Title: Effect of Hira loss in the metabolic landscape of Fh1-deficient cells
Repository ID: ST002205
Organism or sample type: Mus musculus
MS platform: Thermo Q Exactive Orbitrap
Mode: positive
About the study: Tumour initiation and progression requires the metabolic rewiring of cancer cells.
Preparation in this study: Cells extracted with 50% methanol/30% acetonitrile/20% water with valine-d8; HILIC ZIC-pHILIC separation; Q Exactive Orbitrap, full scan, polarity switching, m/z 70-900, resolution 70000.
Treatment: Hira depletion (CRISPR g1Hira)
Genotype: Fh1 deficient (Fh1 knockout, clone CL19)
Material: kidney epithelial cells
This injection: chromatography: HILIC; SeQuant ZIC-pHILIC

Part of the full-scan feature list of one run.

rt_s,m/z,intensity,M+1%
29,101.071,1.4e7,-
39,101.071,1.7e7,-
39,112.087,7.4e6,-
39,74.097,4.0e6,-
43,74.097,3.0e6,-
62,74.097,3.1e6,-
64,101.071,1.8e7,-
64,112.087,8.0e6,-
64,104.071,6.1e6,5
64,79.021,2.7e6,-
68,445.164,3.2e6,-
68,423.182,2.5e6,17
70,112.087,7.5e6,-
70,124.087,6.1e6,-
70,90.091,2.5e6,-
77,674.462,5.2e6,34
77,748.526,2.8e6,53
78,391.284,1.9e8,27
78,436.342,3.1e7,25
78,149.023,2.0e7,9
78,190.050,5.5e6,12
78,81.393,2.9e6,-
78,750.541,2.4e6,46
79,724.527,2.9e6,40
79,422.326,2.7e6,33
80,808.583,1.9e7,51
80,756.553,1.6e7,48
80,806.568,1.2e7,57
80,780.553,1.2e7,53
80,792.588,7.3e6,43
80,834.599,5.6e6,56
80,832.584,5.2e6,44
80,754.537,4.3e6,49
80,728.522,3.7e6,44
80,778.537,3.0e6,58
80,804.553,2.9e6,46
80,790.572,2.4e6,52
82,732.552,9.7e7,43
82,758.568,8.2e7,49
82,760.583,4.9e7,45
82,730.537,4.8e7,44
82,786.599,2.9e7,50
82,704.522,2.2e7,43
82,782.568,2.1e7,49
82,784.583,1.9e7,47
82,810.598,1.0e7,44
82,768.588,7.1e6,50
82,794.603,7.0e6,48
82,766.573,6.7e6,48
82,746.568,6.3e6,50
82,744.552,5.9e6,50
82,772.583,4.4e6,56
82,84.284,3.5e6,-
82,678.506,3.0e6,41
82,742.573,2.7e6,59
82,702.507,2.7e6,41
82,836.613,2.7e6,51
82,458.347,2.4e6,30
83,706.537,1.0e7,42
83,718.573,8.8e6,47
83,279.159,7.0e6,16
83,716.558,5.7e6,41
83,744.589,5.5e6,44
83,718.537,5.2e6,49
84,703.574,8.5e6,45
84,701.558,3.9e6,53
85,408.368,5.8e6,26
85,746.604,3.4e6,54
85,391.341,2.7e6,32
85,434.383,2.6e6,35
86,414.284,4.6e7,25
86,397.258,1.2e7,25
86,285.133,4.5e6,19
86,442.316,4.3e6,24
86,267.122,3.4e6,18
86,431.094,2.5e6,33
87,341.195,1.3e7,21
87,101.071,7.4e6,-
89,183.078,9.8e6,7
89,524.371,4.8e6,29
90,522.355,5.8e6,29
90,207.159,5.1e6,12
90,604.353,2.9e6,27
90,358.222,2.8e6,20
90,560.327,2.6e6,27
91,496.339,1.1e7,31
91,494.324,3.7e6,20
91,516.301,2.8e6,30
91,362.326,2.4e6,24
93,318.300,8.6e6,20
93,193.143,3.7e6,-
93,343.295,3.6e6,-
93,344.227,3.6e6,-
93,348.310,3.6e6,21
94,176.074,2.9e7,-
94,239.148,7.1e6,-
94,300.201,6.4e6,-
94,190.089,5.1e6,-
94,239.139,3.8e6,-
94,231.170,3.0e6,-
95,247.166,5.5e6,-
95,112.087,5.5e6,-
95,315.174,3.1e6,26
95,195.123,2.9e6,-
97,185.097,3.3e7,10
97,110.065,1.2e7,8
97,123.096,4.9e6,-
97,190.107,2.4e6,14
98,171.113,3.8e7,9
98,104.070,1.2e7,5
98,186.123,4.7e6,9
98,146.165,4.0e6,-
99,210.079,7.6e6,6
99,124.087,5.4e6,-
99,125.071,3.4e6,-
100,369.351,4.5e6,30
101,220.118,5.4e7,9
101,274.273,9.4e6,19
101,273.090,4.1e6,20
101,242.099,2.6e6,-
102,232.154,1.9e7,11
105,212.095,4.5e8,7
105,104.070,1.1e7,-
105,194.084,1.0e7,-
105,112.087,7.5e6,6
105,114.091,3.6e6,7
105,198.087,3.1e6,11
106,101.071,1.5e7,5
106,246.242,2.6e6,17
110,234.077,1.1e7,8
110,104.070,9.2e6,-
110,423.182,6.4e6,15
110,146.165,5.3e6,-
110,95.060,4.4e6,-
110,315.158,3.1e6,12
110,212.087,2.9e6,-
110,212.106,2.9e6,-
112,445.164,5.6e6,17
117,185.128,3.3e6,12
119,79.021,3.1e6,-
119,74.097,2.8e6,-
122,101.071,5.0e6,-
127,170.081,4.9e6,-
129,123.055,1.4e7,6
149,400.244,3.4e6,22
150,166.097,1.1e7,9
151,143.081,8.4e6,7
151,189.113,6.9e6,10
153,144.982,3.4e6,-
154,101.071,1.8e7,15
154,239.139,7.8e6,13
154,176.074,7.2e6,-
154,225.134,5.1e6,-
154,496.339,3.9e6,26
155,123.055,1.2e8,6
155,185.097,7.3e7,-
155,124.087,3.5e7,7
155,118.086,3.0e7,5
155,110.065,2.5e7,-
155,326.378,2.4e7,22
155,210.079,2.1e7,-
155,298.096,1.6e7,10
155,247.166,1.5e7,-
155,125.071,1.4e7,6
155,83.060,7.9e6,-
155,189.123,6.9e6,-
155,228.123,6.6e6,-
155,187.108,6.0e6,7
155,229.154,5.6e6,-
155,262.143,3.7e6,-
155,274.274,3.7e6,18
155,148.043,3.6e6,-
155,165.113,2.8e6,-
155,260.185,2.7e6,-
155,167.093,2.6e6,-
156,104.071,7.3e6,-
156,332.331,7.0e6,27
156,112.087,6.1e6,-
156,146.027,3.2e6,-
156,246.170,3.1e6,-
157,168.066,2.9e6,-
157,271.074,2.8e6,-
158,170.081,2.8e8,9
158,152.071,1.9e7,7
158,118.123,2.9e6,-
159,304.299,8.3e6,21
161,124.087,5.6e6,-
161,95.060,5.5e6,6
164,232.154,4.4e7,12
165,95.060,5.3e6,-
170,112.087,8.9e6,-
172,124.087,5.8e6,-
173,220.118,9.7e7,10
173,242.100,6.6e6,8
176,112.087,8.1e6,-
182,120.081,3.5e6,-
185,198.087,8.4e6,9
186,101.071,1.9e7,-
186,112.087,6.1e6,-
187,120.081,4.7e6,-
